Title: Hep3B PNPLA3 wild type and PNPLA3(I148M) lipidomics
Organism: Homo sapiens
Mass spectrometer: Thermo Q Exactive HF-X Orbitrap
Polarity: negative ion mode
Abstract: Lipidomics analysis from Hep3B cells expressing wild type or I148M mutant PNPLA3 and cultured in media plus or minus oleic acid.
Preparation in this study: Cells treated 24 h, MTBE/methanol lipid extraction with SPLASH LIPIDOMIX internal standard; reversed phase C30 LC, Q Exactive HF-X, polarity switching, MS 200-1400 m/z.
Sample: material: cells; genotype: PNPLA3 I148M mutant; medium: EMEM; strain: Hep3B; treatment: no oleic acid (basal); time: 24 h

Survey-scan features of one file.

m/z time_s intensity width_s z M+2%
574.4204 162 4.5e4 8 - -
506.3245 163 3.8e5 12 1 9
214.4405 163 1.2e5 22 - -
281.2485 163 6.7e4 16 - -
709.3651 163 6.6e4 10 - -
573.6403 163 5.9e4 9 - -
359.0705 163 5.8e4 15 - -
638.3670 163 5.5e4 18 - -
703.3485 163 5.0e4 6 - -
569.4093 163 4.3e4 6 - -
1101.7790 163 4.2e4 5 - -
212.9786 164 3.3e5 25 - -
641.3769 164 2.7e5 10 1 -
207.9306 164 5.2e4 35 - -
777.3526 164 4.9e4 8 - -
344.9787 164 4.5e4 13 - -
288.2925 165 6.0e4 11 - -
553.3247 166 1.2e5 7 1 -
1006.6853 166 6.9e4 5 - -
207.0881 166 6.5e4 20 - -
227.9815 166 4.9e4 11 - -
271.0158 167 2.3e5 28 - -
546.2806 167 1.3e5 8 - -
384.9350 167 8.7e4 31 - -
387.1026 167 4.6e4 23 - -
280.0550 167 4.4e4 10 - -
608.2507 167 4.2e4 7 - -
297.0589 168 4.5e4 63 - -
550.3148 169 4.2e4 10 - -
491.2622 170 1.7e5 13 1 -
423.2750 170 8.0e4 13 - -
480.3100 173 6.8e4 8 - -
681.2965 175 4.1e4 12 1 -
524.3355 183 1.5e5 12 1 -
436.2831 187 1.4e5 8 1 -
666.3989 187 5.3e4 19 1 -
599.3202 188 3.7e5 6 1 7
526.3514 188 1.3e5 12 1 -
511.3039 188 1.1e5 8 1 -
494.3251 191 6.1e4 11 1 -
438.2989 192 6.5e4 7 1 -
271.2278 194 1.3e5 8 1 -
365.2364 194 3.9e4 6 - -
466.2935 195 3.4e5 8 1 5
537.3198 195 4.8e4 8 1 -
524.2994 195 4.5e4 12 - -
697.3569 197 4.1e4 10 1 -
462.2989 197 4.1e4 9 1 -
664.4195 199 7.4e4 8 1 -
580.3619 200 8.6e4 12 1 -
552.3672 201 4.2e4 13 1 -
492.3096 203 1.1e5 7 1 -
327.2328 208 1.4e5 11 1 -
297.2433 210 5.5e4 13 1 -
555.1549 216 4.3e4 8 - -
384.9351 220 1.9e5 32 1 -
253.2170 220 8.3e4 8 - -
368.9612 220 5.4e4 18 - -
316.9476 220 5.1e4 41 - -
353.1426 221 4.3e4 13 - -
303.2328 226 9.8e4 12 1 -
443.2623 230 1.0e5 9 1 -
375.2751 230 7.7e4 8 - -
694.4301 233 2.7e5 25 1 11
606.3775 236 4.8e4 5 - -
228.9053 237 4.8e4 20 - -
271.0158 237 2.0e5 42 - -
555.1544 237 7.3e4 6 - -
299.9187 238 1.2e5 20 - -
720.4456 238 8.1e4 23 - -
568.1184 238 7.2e4 12 - -
344.9787 238 6.9e4 11 - -
302.8284 238 4.8e4 8 - -
285.2069 238 4.1e4 11 - -
772.3238 239 5.7e4 13 - -
486.9963 239 4.8e4 26 - -
250.9642 239 4.4e4 13 - -
239.0920 239 4.0e4 9 - -
636.3492 240 3.6e5 13 1 11
698.3196 240 7.5e4 10 - -
348.9539 240 5.8e4 38 - -
387.1027 240 5.4e4 20 - -
840.3117 240 4.2e4 13 - -
473.2821 240 4.0e4 5 - -
1091.7250 241 9.1e4 9 1 -
572.3303 241 5.4e4 8 - -
564.4328 241 4.7e4 8 - -
302.8325 241 4.1e4 8 - -
469.2777 242 2.6e5 15 1 -
401.2905 242 1.9e5 9 1 -
1003.6726 242 1.3e5 7 1 -
704.3366 242 1.3e5 9 1 -
834.2944 242 5.2e4 10 - -
407.1685 242 4.7e4 11 - -
477.2564 242 4.4e4 6 - -
280.9828 242 4.2e4 19 - -
212.9787 243 3.6e5 31 - -
232.9862 243 3.2e5 31 - -
610.2667 243 7.8e4 7 - -
961.6258 243 6.3e4 5 - -
359.0708 243 6.3e4 14 - -
264.9342 243 6.0e4 23 - -
766.3070 243 4.4e4 16 - -
311.2225 243 4.3e4 10 - -
204.9561 243 4.0e4 7 - -
430.0685 243 3.9e4 16 - -
548.2969 244 3.5e5 8 1 -
283.2641 244 1.3e5 12 - -
684.2706 244 6.2e4 4 - -
207.0881 244 4.6e4 24 - -
242.9943 244 4.3e4 16 - -
746.2425 244 4.0e4 5 - -
616.2839 245 1.0e5 8 - -
632.3928 245 6.4e4 16 - -
678.2554 245 4.3e4 6 - -
212.9644 245 4.0e4 90 - -
329.0324 246 1.1e5 63 - -
214.4397 246 6.4e4 13 - -
534.3559 246 5.4e4 9 - -
398.2332 248 5.0e4 13 - -
578.3462 258 4.5e4 29 1 -
828.4056 260 4.6e4 18 1 -
582.3776 274 7.3e4 14 - -
494.3250 276 4.9e4 8 1 -
552.3670 283 8.2e4 18 1 -
464.3143 289 2.9e5 9 1 -
722.4618 289 4.3e4 23 1 -
228.9054 297 8.8e4 36 - -
582.3776 298 1.8e5 14 1 7
554.3827 298 8.7e4 15 1 -
299.2590 298 7.8e4 7 1 -
466.3304 298 6.3e4 10 1 -
494.3252 301 1.1e5 8 1 -
635.4166 310 9.9e4 7 1 -
214.4371 312 5.3e4 14 - -
355.1582 315 1.3e5 14 1 -
407.1685 315 4.5e4 23 - -
400.1557 316 9.0e4 12 1 -
288.9364 316 3.9e4 25 - -
255.2327 317 3.4e5 6 1 -
446.9054 317 1.0e5 19 - -
371.1529 317 8.8e4 6 - -
764.6069 317 8.8e4 24 - -
236.1050 317 4.8e4 17 - -
576.8630 317 4.4e4 18 - -
743.5944 318 9.4e4 17 - -
582.8803 318 7.3e4 18 - -
508.8757 318 7.2e4 20 - -
440.8884 318 6.2e4 19 - -
301.2383 318 5.2e4 6 - -
409.3109 318 4.9e4 17 - -
830.5945 318 4.2e4 20 - -
293.1757 319 2.0e5 18 - -
473.2823 319 1.3e5 17 1 -
310.9309 319 9.5e4 27 - -
481.3321 319 8.8e4 16 1 -
300.9750 319 5.5e4 23 - -
717.6112 319 4.0e4 18 - -
737.5799 320 8.8e4 25 - -
207.0882 320 7.3e4 23 - -
214.4333 320 6.5e4 19 - -
716.6164 321 3.8e4 26 - -
221.1543 322 5.4e4 17 - -
382.1790 322 5.2e4 12 - -
344.9788 322 5.1e4 23 - -
588.8977 322 4.3e4 17 - -
232.9862 323 2.8e5 25 - -
426.1714 323 8.3e4 13 1 -
829.5928 323 5.6e4 17 - -
239.0922 323 4.7e4 16 - -
550.8636 323 4.3e4 19 - -
378.9182 324 1.3e5 20 - -
397.1685 324 1.1e5 11 1 -
715.6130 324 7.3e4 23 - -
333.0952 324 4.5e4 17 - -
738.5826 324 4.5e4 20 - -
226.9654 324 4.1e4 15 - -
400.9090 324 3.9e4 15 - -
742.6319 325 1.6e5 25 1 -
795.6354 325 1.2e5 24 - -
840.6214 325 8.5e4 17 - -
372.9013 325 5.0e4 15 - -
766.6210 325 4.1e4 18 - -
239.1286 325 4.1e4 19 - -
482.8765 325 4.0e4 17 - -
618.8516 325 3.8e4 18 - -
735.5815 326 2.5e5 25 1 -
381.1738 326 2.0e5 12 - -
327.2538 326 1.1e5 12 1 -
758.5876 326 6.3e4 21 - -
294.9503 326 6.2e4 25 - -
498.9174 326 4.0e4 17 - -
349.2362 326 3.9e4 11 - -
271.0159 327 2.2e5 28 - -
514.8928 327 1.1e5 20 - -
264.9343 327 1.0e5 24 - -
452.9225 327 8.2e4 18 - -
316.9476 328 1.8e5 19 - -
811.5820 328 1.7e5 24 1 -
520.9099 328 9.7e4 23 - -
